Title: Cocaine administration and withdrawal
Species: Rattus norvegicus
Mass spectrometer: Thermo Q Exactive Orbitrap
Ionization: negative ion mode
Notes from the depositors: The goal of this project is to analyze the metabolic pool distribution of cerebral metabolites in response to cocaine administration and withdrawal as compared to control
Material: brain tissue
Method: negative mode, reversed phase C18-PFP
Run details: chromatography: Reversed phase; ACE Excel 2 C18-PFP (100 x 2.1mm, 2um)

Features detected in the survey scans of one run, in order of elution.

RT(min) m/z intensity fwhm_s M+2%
5.73 560.6 3.3e4 4 -
5.73 801.9 2.1e4 5 -
5.73 335.4 1.4e4 4 -
5.73 682.7 1.4e4 5 -
5.73 634.7 9.7e3 5 -
5.73 668.4 9.5e3 4 -
5.73 593.6 8.9e3 2 -
5.73 946.1 8.2e3 3 -
5.73 953.4 7.2e3 2 -
5.74 980.5 2.3e4 2 -
5.74 657.6 1.7e4 7 -
5.74 808.2 1.5e4 4 -
5.74 635.9 1.4e4 4 -
5.74 537.4 1.4e4 3 -
5.74 683.5 1.2e4 6 -
5.74 500.2 1.2e4 2 -
5.74 631.5 1.2e4 7 -
5.74 654.1 9.6e3 3 -
5.74 748.7 9.5e3 7 -
5.74 972.2 9.3e3 7 -
5.74 610.9 8.7e3 3 -
5.74 608.7 8.4e3 10 -
5.74 912.1 7.6e3 6 -
5.74 706.8 6.3e3 4 -
5.74 596.6 5.9e3 2 -
5.75 543.3 3.1e4 2 -
5.75 536.5 2.3e4 6 -
5.75 956.3 2.0e4 2 -
5.75 806.3 1.9e4 9 -
5.75 689.7 1.9e4 3 -
5.75 964.3 1.6e4 3 -
5.75 741.7 8.5e3 6 -
5.75 749.8 7.6e3 5 -
5.75 771.0 7.3e3 5 -
5.75 641.3 6.8e3 3 -
5.75 347.4 3.3e4 6 -
5.75 544.0 2.9e4 3 -
5.75 773.6 2.7e4 16 -
5.75 843.4 2.1e4 3 -
5.75 667.4 2.1e4 4 -
5.75 305.3 1.7e4 7 -
5.75 915.8 1.2e4 5 -
5.75 567.5 8.2e3 3 -
5.75 522.4 5.5e3 3 -
5.76 336.4 3.4e4 5 -
5.76 709.8 1.6e4 3 -
5.76 337.4 1.4e4 3 -
5.76 711.0 1.3e4 4 -
5.76 798.3 1.1e4 4 -
5.76 698.5 9.9e3 8 -
5.76 897.2 8.4e3 7 -
5.76 642.4 8.1e3 6 -
5.76 728.6 6.5e3 2 -
5.76 498.6 6.5e3 8 -
5.76 578.4 6.5e3 4 -
5.76 466.2 6.0e3 5 -
5.76 737.7 5.8e3 3 -
5.77 693.5 1.5e4 7 -
5.77 323.4 1.5e4 3 -
5.77 863.7 1.4e4 6 -
5.77 740.6 9.5e3 3 -
5.77 711.5 9.5e3 3 -
5.77 919.1 8.3e3 7 -
5.77 599.4 7.2e3 6 -
5.77 671.5 6.5e3 5 -
5.77 907.5 5.8e3 2 -
5.78 763.7 1.7e4 3 -
5.78 791.3 1.3e4 3 -
5.78 965.4 1.1e4 4 -
5.78 816.7 1.1e4 4 -
5.78 698.8 1.1e4 2 -
5.78 685.4 1.1e4 5 -
5.78 921.2 1.0e4 8 -
5.78 343.3 9.9e3 3 -
5.78 997.9 9.6e3 3 -
5.78 850.3 9.2e3 3 -
5.78 801.5 8.3e3 5 -
5.78 229.1 7.7e3 6 -
5.78 497.4 7.6e3 3 -
5.78 499.3 6.5e3 3 -
5.78 730.2 6.5e3 5 -
5.78 919.7 2.0e4 3 -
5.78 492.4 1.9e4 3 -
5.78 601.4 1.7e4 3 -
5.78 676.5 1.5e4 8 -
5.78 898.3 1.4e4 5 -
5.78 906.0 1.2e4 3 -
5.78 915.7 1.2e4 2 -
5.78 927.9 9.5e3 3 -
5.78 726.8 6.3e3 3 -
5.78 867.1 5.5e3 5 -
5.79 374.9 3.6e4 2 -
5.79 418.5 3.5e4 2 -
5.79 923.3 2.4e4 2 -
5.79 419.3 1.7e4 3 -
5.79 685.7 1.5e4 3 -
5.79 373.4 1.1e4 6 -
5.79 493.4 1.1e4 2 -
5.79 670.4 1.1e4 2 -
5.79 611.9 1.0e4 1 -
5.79 554.1 9.8e3 3 -
5.79 701.6 9.6e3 11 -
5.79 895.4 8.7e3 6 -
5.79 864.7 7.2e3 3 -
5.80 848.0 3.6e4 14 -
5.80 853.3 2.7e4 7 -
5.80 375.3 2.6e4 3 -
5.80 417.5 2.0e4 3 -
5.80 374.6 1.8e4 4 -
5.80 534.5 1.5e4 10 -
5.80 501.4 1.3e4 8 -
5.80 239.2 1.0e4 9 -
5.80 405.5 7.8e3 11 -
5.80 958.4 7.7e3 3 -
5.80 707.4 6.8e3 8 -
5.80 382.3 6.8e3 1 -
5.80 607.6 5.5e3 2 -
5.80 818.0 1.4e4 6 -
5.80 879.5 1.0e4 4 -
5.80 951.4 9.4e3 4 -
5.80 986.8 9.3e3 4 -
5.80 313.3 7.9e3 3 -
5.80 967.4 5.8e3 6 -
5.81 459.4 3.5e4 4 16
5.81 675.5 2.3e4 2 -
5.81 406.5 1.6e4 2 -
5.81 811.5 1.1e4 3 -
5.81 705.4 1.0e4 4 -
5.81 708.1 9.2e3 6 -
5.81 963.7 8.1e3 5 -
5.81 851.1 8.1e3 4 -
5.81 804.7 8.1e3 5 -
5.81 506.4 7.8e3 2 -
5.81 618.7 7.4e3 3 -
5.81 886.7 7.4e3 6 -
5.81 976.1 6.7e3 5 -
5.81 742.8 6.1e3 7 -
5.82 848.8 2.8e4 2 -
5.82 847.7 2.5e4 7 -
5.82 901.1 1.5e4 2 -
5.82 794.3 1.4e4 4 -
5.82 823.7 1.3e4 6 -
5.82 687.1 1.1e4 2 -
5.82 713.3 8.7e3 5 -
5.82 610.2 5.6e3 2 -
5.82 858.5 3.4e4 5 -
5.82 940.1 2.5e4 4 -
5.82 918.7 2.2e4 3 -
5.82 903.0 1.8e4 6 -
5.82 917.8 1.6e4 4 -
5.82 814.3 1.5e4 7 -
5.82 879.0 1.5e4 4 -
5.82 837.6 1.2e4 10 -
5.82 783.5 1.1e4 7 -
5.82 942.0 1.0e4 3 -
5.82 502.4 1.0e4 4 -
5.82 810.1 9.7e3 15 -
5.82 777.8 9.4e3 3 -
5.82 724.3 9.0e3 5 -
5.82 709.9 7.3e3 2 -
5.82 644.0 6.9e3 2 -
5.82 371.3 6.2e3 7 -
5.82 973.8 6.0e3 6 -
5.82 673.9 5.8e3 5 -
5.83 915.4 2.3e4 3 -
5.83 382.9 1.8e4 2 -
5.83 902.1 1.7e4 15 -
5.83 631.2 1.5e4 3 -
5.83 788.6 1.5e4 2 -
5.83 870.3 1.1e4 4 -
5.83 349.7 1.1e4 2 -
5.83 666.8 8.9e3 3 -
5.83 621.2 8.3e3 4 -
5.83 758.3 8.2e3 4 -
5.83 379.4 8.1e3 3 -
5.83 900.3 7.1e3 3 -
5.83 886.1 7.0e3 5 -
5.83 948.2 6.7e3 5 -
5.84 853.2 3.3e4 4 -
5.84 924.0 2.8e4 11 -
5.84 839.5 2.5e4 6 -
5.84 946.8 1.5e4 3 -
5.84 897.7 1.5e4 6 -
5.84 639.5 1.0e4 2 -
5.84 677.6 1.0e4 8 -
5.84 825.6 9.5e3 4 -
5.84 696.5 8.6e3 5 -
5.84 411.4 8.5e3 2 -
5.84 552.6 8.2e3 14 -
5.84 753.7 6.7e3 2 -
5.84 520.6 6.6e3 5 -
5.84 161.1 6.6e3 7 -
5.84 368.4 6.1e3 3 -
5.84 275.3 5.8e3 9 -
5.84 151.1 5.8e3 4 -
5.85 924.6 3.1e4 9 -
5.85 938.2 2.7e4 16 -
5.85 630.6 1.5e4 10 -
5.85 685.1 1.3e4 3 -
5.85 397.2 1.2e4 5 -
